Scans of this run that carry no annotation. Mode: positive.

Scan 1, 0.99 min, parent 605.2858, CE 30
(119.0852, 5)
(147.0915, 4)
(191.0595, 5)
(191.0814, 100)

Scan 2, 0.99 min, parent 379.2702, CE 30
(59.0333, 12)
(69.0696, 14)
(112.9061, 13)
(141.1805, 13)
(379.2713, 100)

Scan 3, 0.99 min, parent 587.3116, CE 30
(97.9791, 11)
(126.8321, 11)
(127.8348, 13)
(173.1070, 100)
(174.1113, 67)
(175.1144, 14)

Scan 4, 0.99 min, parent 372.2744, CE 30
(85.0284, 34)
(88.1120, 53)
(113.0968, 19)
(120.9172, 20)
(123.1166, 25)
(232.1453, 23)
(240.2820, 18)
(272.1765, 42)
(277.1227, 21)
(372.2708, 100)

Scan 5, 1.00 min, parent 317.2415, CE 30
(86.0964, 57)
(102.0914, 90)
(115.0748, 55)
(144.1015, 100)
(161.1303, 56)
(184.1700, 85)
(185.1731, 68)
(217.1265, 50)

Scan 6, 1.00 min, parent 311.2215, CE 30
(95.0854, 78)
(123.0803, 100)
(294.1846, 73)

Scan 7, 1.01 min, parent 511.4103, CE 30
(97.0757, 26)
(184.1693, 100)
(210.2222, 92)
(322.0739, 15)
(511.4147, 86)

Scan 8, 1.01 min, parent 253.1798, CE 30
(95.0857, 100)
(109.1012, 73)
(111.0439, 58)
(121.1009, 60)
(123.0804, 81)
(137.0958, 61)
(139.1115, 54)
(151.1118, 52)
(153.0908, 55)
(235.1692, 91)

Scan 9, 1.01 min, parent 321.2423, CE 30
(53.0405, 64)
(59.0905, 49)
(96.0083, 64)
(121.0505, 63)
(303.2344, 88)
(321.2466, 100)

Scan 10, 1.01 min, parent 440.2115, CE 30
(88.1124, 5)
(160.0659, 5)
(176.0917, 6)
(206.1254, 5)
(268.2626, 5)
(440.2117, 100)

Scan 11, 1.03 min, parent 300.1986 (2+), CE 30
(123.1162, 41)
(143.0939, 78)
(193.1386, 98)
(202.1077, 33)
(216.1230, 62)
(250.1543, 100)
(250.6562, 32)
(300.1970, 64)
(302.1966, 30)
(459.2710, 35)

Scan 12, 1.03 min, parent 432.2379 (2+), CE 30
(119.0853, 100)
(120.0887, 65)
(121.0920, 18)
(135.0802, 33)
(136.0836, 25)
(202.1074, 9)
(334.7278, 13)
(376.2591, 26)
(434.7809, 13)
(435.2003, 6)

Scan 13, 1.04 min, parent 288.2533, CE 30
(83.0491, 39)
(88.0754, 41)
(89.0475, 31)
(106.0859, 100)
(113.0956, 55)
(118.1225, 83)
(133.0766, 31)
(153.1281, 50)
(178.9626, 32)
(268.1163, 26)

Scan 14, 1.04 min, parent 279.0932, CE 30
(60.0791, 9)
(149.0234, 31)
(170.1057, 8)
(222.1960, 9)
(279.0928, 100)

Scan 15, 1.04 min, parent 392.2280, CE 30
(97.0646, 3)
(316.3860, 2)
(331.9615, 3)
(376.1984, 4)
(376.2593, 100)

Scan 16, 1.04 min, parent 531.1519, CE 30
(116.1066, 52)
(119.0853, 39)
(184.1707, 46)
(209.0110, 86)
(263.0060, 37)
(277.0367, 59)
(307.0477, 54)
(337.0595, 47)
(469.1163, 100)
(471.1323, 98)

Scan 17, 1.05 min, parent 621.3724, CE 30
(96.9031, 12)
(184.1697, 100)
(185.1736, 34)
(223.1554, 11)
(468.3511, 18)

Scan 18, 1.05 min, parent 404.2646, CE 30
(88.1118, 73)
(105.0698, 100)
(121.0656, 46)
(336.8483, 53)

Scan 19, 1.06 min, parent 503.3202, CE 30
(72.0807, 62)
(88.1119, 51)
(89.1072, 100)

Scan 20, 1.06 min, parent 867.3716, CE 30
(117.8821, 2)
(135.1260, 2)
(141.0754, 2)
(184.0734, 21)
(437.1932, 10)
(453.0861, 3)
(453.1084, 2)
(453.1675, 100)
(454.1738, 2)

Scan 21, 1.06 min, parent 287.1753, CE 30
(86.9196, 6)
(133.0758, 18)
(191.8958, 8)
(287.1758, 100)

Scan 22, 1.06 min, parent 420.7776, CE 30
(123.1170, 4)
(202.1077, 2)
(216.1233, 3)
(313.2172, 3)
(376.2594, 100)

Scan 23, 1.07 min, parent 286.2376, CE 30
(97.0652, 64)
(123.1170, 65)
(251.2022, 50)
(268.2265, 64)
(286.2391, 100)

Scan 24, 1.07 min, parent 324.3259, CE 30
(58.1609, 5)
(60.1259, 5)
(62.1980, 6)
(102.9691, 5)
(324.3262, 100)

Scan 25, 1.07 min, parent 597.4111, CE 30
(100.9994, 40)
(179.0616, 46)
(258.1723, 43)
(340.2473, 61)
(347.2829, 40)
(423.3201, 66)
(597.4162, 100)

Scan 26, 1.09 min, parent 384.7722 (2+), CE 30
(88.1122, 19)
(102.0911, 42)
(123.1173, 13)
(202.1074, 9)
(234.1783, 18)
(334.7274, 38)
(335.2307, 15)
(349.2766, 11)
(384.7726, 100)
(585.3743, 21)

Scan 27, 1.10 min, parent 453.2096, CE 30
(70.9356, 19)
(88.0524, 28)
(171.9641, 23)
(283.1144, 100)
(298.2014, 38)
(299.2064, 70)
(381.1906, 36)

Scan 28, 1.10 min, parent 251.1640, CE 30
(56.0768, 67)
(81.0697, 81)
(91.9412, 75)
(251.1669, 100)

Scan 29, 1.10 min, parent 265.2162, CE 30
(123.1173, 72)
(149.1329, 68)
(265.2177, 100)

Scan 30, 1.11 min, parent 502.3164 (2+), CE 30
(123.1168, 12)
(140.1433, 15)
(202.1065, 13)
(334.7279, 24)
(341.2419, 11)
(353.7543, 14)
(454.3019, 13)
(504.3481, 100)
(504.8503, 53)
(585.3766, 11)

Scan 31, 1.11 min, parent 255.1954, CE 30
(111.0804, 39)
(123.1168, 81)
(127.1118, 89)
(139.1119, 41)
(141.1277, 68)
(161.1323, 40)
(167.1068, 40)
(219.1753, 51)
(237.1854, 100)
(255.1974, 62)

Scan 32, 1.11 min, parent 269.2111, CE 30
(69.0700, 59)
(97.1010, 46)
(109.1009, 66)
(111.0805, 49)
(125.0953, 43)
(127.1116, 60)
(137.1328, 100)
(155.1057, 57)
(251.1991, 73)
(269.2145, 61)

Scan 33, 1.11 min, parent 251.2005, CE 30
(50.5200, 79)
(50.7417, 75)
(111.8296, 77)
(123.0808, 100)
(142.6618, 84)
(152.7461, 85)
(153.4496, 94)

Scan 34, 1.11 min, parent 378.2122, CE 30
(94.0880, 100)

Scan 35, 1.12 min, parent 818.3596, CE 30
(113.0595, 100)
(173.0962, 14)
(184.0735, 12)

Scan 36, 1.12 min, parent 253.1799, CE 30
(123.1165, 89)
(125.0963, 76)
(135.0806, 77)
(193.1592, 83)
(215.7808, 65)
(253.1818, 100)

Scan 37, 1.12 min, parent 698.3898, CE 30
(102.0913, 35)
(119.0858, 30)
(184.0736, 100)
(598.3033, 36)
(698.3893, 59)

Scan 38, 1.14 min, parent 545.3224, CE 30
(119.0857, 2)
(131.1178, 100)

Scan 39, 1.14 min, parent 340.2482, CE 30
(83.0850, 8)
(99.0799, 9)
(109.1007, 7)
(159.0652, 19)
(177.0480, 7)
(202.1073, 60)
(216.1228, 100)
(240.0857, 6)
(340.2471, 45)

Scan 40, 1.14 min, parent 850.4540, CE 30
(119.0854, 3)
(184.0735, 2)
(437.1934, 100)

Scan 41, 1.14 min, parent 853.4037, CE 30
(167.0293, 5)
(184.0734, 17)
(243.3088, 5)
(337.3359, 5)
(410.2452, 5)
(437.1937, 55)
(438.1969, 100)
(439.1999, 87)
(440.2005, 30)

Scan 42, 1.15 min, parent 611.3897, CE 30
(84.0805, 12)
(123.1166, 14)
(166.9051, 11)
(209.2293, 11)
(233.8059, 11)
(284.1851, 25)
(323.7801, 11)
(529.3147, 33)
(611.3926, 100)

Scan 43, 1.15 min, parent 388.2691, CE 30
(51.1152, 34)
(88.1120, 100)
(111.3923, 31)
(184.1700, 46)
(295.6355, 35)
(332.1324, 44)

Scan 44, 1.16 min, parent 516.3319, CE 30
(102.1276, 100)

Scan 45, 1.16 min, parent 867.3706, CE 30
(184.0726, 16)
(437.1938, 20)
(453.0837, 3)
(453.1677, 100)
(454.1726, 4)

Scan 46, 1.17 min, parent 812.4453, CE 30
(96.9719, 6)
(122.0201, 6)
(169.1796, 5)
(184.0735, 30)
(204.2523, 5)
(235.8625, 6)
(398.2412, 100)

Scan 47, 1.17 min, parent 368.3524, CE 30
(85.0283, 26)
(325.7055, 13)
(358.1786, 15)
(368.3549, 100)

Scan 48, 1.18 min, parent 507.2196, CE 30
(81.0698, 5)
(115.0388, 5)
(123.1166, 24)
(236.1030, 60)
(253.1309, 5)
(293.1609, 100)
(298.1998, 4)
(319.1779, 5)
(355.2609, 4)
(435.2005, 4)

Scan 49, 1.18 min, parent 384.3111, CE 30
(88.1125, 100)
(102.0911, 86)
(107.1145, 45)
(123.1163, 48)
(384.3134, 58)

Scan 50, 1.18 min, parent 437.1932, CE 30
(303.1202, 1)
(437.1935, 100)

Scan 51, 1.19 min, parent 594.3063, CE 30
(119.0858, 39)
(120.0807, 44)
(135.0795, 10)
(180.1018, 100)

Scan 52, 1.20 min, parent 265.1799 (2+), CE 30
(60.1670, 82)
(64.2788, 100)
(152.0789, 87)
(166.6675, 77)
(523.2501, 81)

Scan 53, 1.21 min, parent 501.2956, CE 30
(87.0915, 17)
(88.1119, 100)

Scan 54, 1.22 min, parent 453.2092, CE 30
(68.9293, 23)
(283.1155, 100)
(308.9301, 27)
(355.9902, 24)

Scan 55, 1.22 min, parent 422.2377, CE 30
(91.3747, 100)
(112.3281, 88)
(350.3440, 92)

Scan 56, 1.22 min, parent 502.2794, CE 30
(72.0807, 3)
(88.1120, 100)
(89.1072, 5)

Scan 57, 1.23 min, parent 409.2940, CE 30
(166.1536, 98)
(215.6143, 85)
(242.2248, 100)
(381.8888, 90)

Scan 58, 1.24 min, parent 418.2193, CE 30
(88.1120, 3)
(119.0854, 100)
(120.0887, 86)
(121.0920, 24)
(122.0954, 2)
(135.0811, 2)

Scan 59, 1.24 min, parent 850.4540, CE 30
(119.0850, 2)
(184.0733, 3)
(437.1935, 100)

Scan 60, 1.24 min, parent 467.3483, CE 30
(88.1120, 100)
(131.0642, 45)
(144.9729, 42)
(166.1585, 59)
(184.1691, 83)
(306.7101, 40)
(386.2741, 97)
(452.5137, 39)

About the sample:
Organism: Caenorhabditis elegans
Acquired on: Thermo Orbitrap ID-X Tribrid
Medium: NGM plates with OP50, 51 mM NaCl
Method: positive mode lipidomics, C18
Time: day 1 adult
Genotype: wild type
Material: whole worms (day 1 adults)
Sample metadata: sample source: C.Elegans tissue
Title: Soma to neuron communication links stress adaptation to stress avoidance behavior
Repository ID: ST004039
